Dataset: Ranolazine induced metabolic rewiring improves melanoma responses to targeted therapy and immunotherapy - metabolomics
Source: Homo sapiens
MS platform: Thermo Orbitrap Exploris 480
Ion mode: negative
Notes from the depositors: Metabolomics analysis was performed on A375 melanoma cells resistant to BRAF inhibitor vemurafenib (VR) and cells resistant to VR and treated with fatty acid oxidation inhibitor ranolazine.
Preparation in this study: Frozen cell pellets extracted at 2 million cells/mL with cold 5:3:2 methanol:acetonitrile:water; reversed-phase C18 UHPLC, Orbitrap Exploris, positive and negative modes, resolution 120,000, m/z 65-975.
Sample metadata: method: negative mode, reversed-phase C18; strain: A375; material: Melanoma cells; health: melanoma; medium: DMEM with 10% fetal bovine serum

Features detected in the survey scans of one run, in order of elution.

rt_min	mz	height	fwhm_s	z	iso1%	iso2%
1.99	410.162	1.5e5	1	-	-	-
1.99	333.192	1.4e5	3	-	-	-
1.99	457.246	1.2e5	3	-	-	-
1.99	809.517	1.2e5	4	-	-	-
1.99	185.155	1.1e5	18	-	-	-
1.99	447.224	1.1e5	7	-	-	-
1.99	361.167	1.0e5	1	-	-	-
1.99	367.262	9.8e4	3	-	-	-
1.99	343.171	9.1e4	1	-	-	-
2.00	433.151	7.1e5	2	-	-	-
2.00	352.207	4.1e5	4	-	-	-
2.00	329.197	3.8e5	2	-	-	-
2.00	519.391	3.6e5	4	-	-	-
2.00	377.291	2.9e5	3	-	-	-
2.00	810.529	2.5e5	3	-	-	-
2.00	306.201	2.1e5	3	-	-	-
2.00	836.544	2.0e5	3	-	-	-
2.00	759.501	1.9e5	2	-	-	-
2.00	377.299	1.7e5	3	-	-	-
2.00	327.218	1.5e5	3	-	-	-
2.00	832.513	1.4e5	3	-	-	-
2.00	201.906	1.4e5	1	-	-	-
2.00	733.486	1.1e5	3	-	-	-
2.00	389.237	1.0e5	7	-	-	-
2.00	641.370	9.2e4	5	-	-	-
2.00	655.385	7.3e4	3	-	-	-
2.00	95.025	7.2e4	2	-	-	-
2.00	456.264	6.7e4	2	-	-	-
2.00	284.103	6.3e4	2	-	-	-
2.00	419.152	5.8e5	2	1	18	54
2.00	482.254	3.9e5	3	-	-	-
2.00	509.288	2.6e5	2	-	-	-
2.00	409.106	2.6e5	1	-	-	-
2.00	391.315	2.4e5	4	-	-	-
2.00	438.253	1.9e5	2	-	-	-
2.00	760.514	1.8e5	3	-	-	-
2.00	371.139	1.7e5	4	-	-	-
2.00	424.274	1.3e5	3	-	-	-
2.00	421.299	7.8e4	5	-	-	-
2.01	299.186	6.8e5	2	-	-	-
2.01	104.540	5.5e5	1	-	-	-
2.01	357.247	4.3e5	3	-	-	-
2.01	407.187	4.1e5	2	-	-	-
2.01	177.092	3.4e5	1	-	-	-
2.02	100.784	4.9e5	1	-	-	-
2.02	128.010	4.0e5	3	-	-	-
2.02	425.122	5.1e5	2	-	-	-
2.02	101.036	4.5e5	2	-	-	-
2.02	158.939	4.1e5	2	-	-	-
2.02	761.281	4.0e5	2	-	-	-
2.02	953.973	6.0e5	2	2	94	-
2.02	104.288	5.7e5	3	-	-	-
2.02	641.406	5.5e5	2	-	-	-
2.02	443.195	4.9e5	2	-	-	-
2.03	524.299	6.7e5	2	-	-	-
2.03	383.175	6.6e5	15	-	-	-
2.03	391.289	5.3e5	3	-	-	-
2.03	401.144	5.0e5	2	-	-	-
2.03	173.046	4.5e5	2	-	-	-
2.03	457.059	4.0e5	3	-	-	-
2.03	366.163	4.0e5	4	-	-	-
2.03	447.169	3.8e5	4	-	-	-
2.03	353.216	3.4e5	3	-	-	-
2.03	421.263	3.0e5	11	-	-	-
2.03	118.927	2.9e5	3	-	-	-
2.04	425.258	6.9e5	1	-	-	-
2.04	390.268	6.8e5	1	-	-	-
2.04	270.208	4.7e5	2	-	-	-
2.04	115.040	3.2e5	1	-	-	-
2.04	445.239	7.0e5	1	-	-	-
2.04	351.221	5.2e5	1	-	-	-
2.04	285.171	3.4e5	2	-	-	-
2.04	405.268	3.2e5	4	-	-	-
2.04	424.274	3.1e5	17	-	-	-
2.04	129.056	2.8e5	4	-	-	-
2.05	421.148	5.4e5	12	-	-	-
2.05	469.283	3.7e5	1	-	-	-
2.05	456.263	2.1e5	1	-	-	-
2.05	102.957	1.4e5	8	-	-	-
2.05	357.123	5.2e5	9	-	-	-
2.05	489.278	3.6e5	2	-	-	-
2.05	146.966	3.4e5	4	-	-	-
2.05	395.247	2.5e5	1	-	-	-
2.05	866.575	1.6e5	2	-	-	-
2.05	95.952	1.4e5	5	-	-	-
2.05	371.226	1.3e5	5	-	-	-
2.06	482.255	4.5e5	4	2	56	-
2.06	401.302	4.3e5	2	1	21	-
2.06	809.517	2.5e5	8	-	-	-
2.06	101.061	8.4e4	9	-	-	-
2.06	215.051	6.9e5	2	1	19	-
2.06	387.287	2.3e5	2	-	-	-
2.06	820.513	1.3e5	1	1	83	-
2.06	365.088	1.3e5	1	-	-	-
2.06	309.171	1.1e5	1	-	-	-
2.06	917.480	1.1e5	1	2	140	-
2.06	431.229	1.0e5	4	-	-	-
2.06	463.265	9.9e4	2	-	-	-
2.06	479.118	8.9e4	13	-	-	-
2.06	99.020	8.5e4	1	-	-	-
2.06	595.319	1.6e5	2	-	-	-
2.06	351.073	1.3e5	1	-	-	-
2.06	296.187	1.3e5	1	-	-	-
2.06	645.450	1.0e5	8	-	-	-
2.06	98.025	8.9e4	12	-	-	-
2.06	474.235	6.7e4	2	-	-	-
2.06	495.262	6.1e4	2	-	-	-
2.07	415.140	2.0e5	2	-	-	-
2.07	361.223	1.6e5	4	-	-	-
2.07	571.313	1.3e5	2	-	-	-
2.07	429.080	1.1e5	1	-	-	-
2.07	271.155	8.3e4	1	-	-	-
2.07	97.041	8.1e4	5	-	-	-
2.07	174.887	5.9e4	2	-	-	-
2.07	366.222	5.2e5	5	-	-	-
2.07	106.041	5.0e5	1	-	-	-
2.07	229.181	4.4e5	2	-	-	-
2.07	958.517	3.7e5	4	-	-	-
2.07	101.024	2.1e5	7	-	-	-
2.07	311.117	1.7e5	8	-	-	-
2.07	457.246	1.7e5	3	-	-	-
2.07	291.160	1.6e5	3	-	-	-
2.07	229.145	1.3e5	3	-	-	-
2.07	113.024	1.2e5	3	-	-	-
2.07	126.965	1.0e5	10	-	-	-
2.07	185.118	9.0e4	9	-	-	-
2.07	97.328	7.4e4	2	-	-	-
2.07	507.191	5.8e4	2	-	-	-
2.07	155.071	5.3e4	3	-	-	-
2.08	808.513	5.0e5	9	-	-	-
2.08	784.514	4.8e5	9	-	-	-
2.08	732.482	3.6e5	13	1	50	-
2.08	481.247	2.0e5	3	2	76	-
2.08	449.249	2.0e5	2	2	76	-
2.08	782.497	1.9e5	5	-	-	-
2.08	957.510	1.7e5	2	2	79	-
2.08	214.153	1.3e5	3	-	-	-
2.08	281.176	1.3e5	2	-	-	-
2.08	237.150	1.3e5	2	-	-	-
2.08	225.150	1.1e5	4	-	-	-
2.08	315.218	1.1e5	2	-	-	-
2.08	468.239	1.1e5	3	-	-	-
2.08	796.513	1.0e5	5	-	-	-
2.08	463.161	1.0e5	2	-	-	-
2.08	405.249	8.0e4	2	-	-	-
2.08	538.352	7.9e4	2	-	-	-
2.08	463.766	7.9e4	2	-	-	-
2.08	945.508	6.7e4	1	-	-	-
2.08	501.250	6.1e4	1	-	-	-
2.08	180.034	5.2e4	4	-	-	-
2.08	391.253	5.2e4	2	-	-	-
2.08	445.151	6.0e5	2	1	23	-
2.08	431.135	3.0e5	2	-	-	-
2.08	832.513	2.9e5	7	-	-	-
2.08	806.498	2.7e5	5	1	43	-
2.08	193.087	1.4e5	2	-	-	-
2.08	226.181	1.2e5	2	-	-	-
2.08	349.242	1.1e5	2	-	-	-
2.08	286.203	1.0e5	2	-	-	-
2.08	373.223	8.6e4	6	-	-	-
2.08	289.087	8.5e4	2	-	-	-
2.08	343.249	7.8e4	2	-	-	-
2.08	412.318	7.6e4	2	-	-	-
2.08	860.544	6.8e4	6	-	-	-
2.08	503.109	6.7e4	2	-	-	-
2.08	75.009	6.6e4	6	-	-	-
2.09	155.108	1.3e5	2	-	-	-
2.09	437.268	8.5e4	2	-	-	-
2.09	449.313	7.8e4	2	-	-	-
2.09	295.086	7.6e4	5	-	-	-
2.09	642.373	7.0e4	5	-	-	-
2.09	93.824	6.0e4	3	-	-	-
2.09	240.059	3.6e5	1	-	-	-
2.09	462.257	2.2e5	3	2	42	-
2.09	215.165	2.1e5	2	-	-	-
2.09	473.403	2.0e5	2	-	-	-
2.09	224.028	1.9e5	2	-	-	-
2.09	783.501	9.5e4	5	-	-	-
2.09	443.265	8.7e4	2	-	-	-
2.09	225.111	8.1e4	3	-	-	-
2.09	754.946	7.7e4	2	-	-	-
2.09	211.095	6.6e4	1	-	-	-
2.09	467.207	5.1e4	2	-	-	-
2.10	585.328	4.2e5	1	1	28	-
2.10	959.521	2.1e5	5	-	-	-
2.10	420.154	1.4e5	5	-	-	-
2.10	407.041	9.2e4	1	-	-	-
2.10	301.202	9.1e4	5	-	-	-
2.10	720.915	8.4e4	5	-	-	-
2.10	341.091	6.8e4	4	-	-	-
2.10	129.019	5.5e4	3	-	-	-
2.10	271.192	7.0e5	2	-	-	-
2.10	554.346	4.4e5	3	1	37	-
2.10	459.166	3.1e5	1	1	27	-
2.10	785.517	2.4e5	7	-	-	-
2.10	277.145	1.7e5	1	-	-	-
2.10	219.103	1.3e5	1	-	-	-
2.10	960.024	1.2e5	3	-	-	-
2.10	92.726	9.7e4	8	-	-	-
2.10	823.533	9.6e4	8	-	-	-
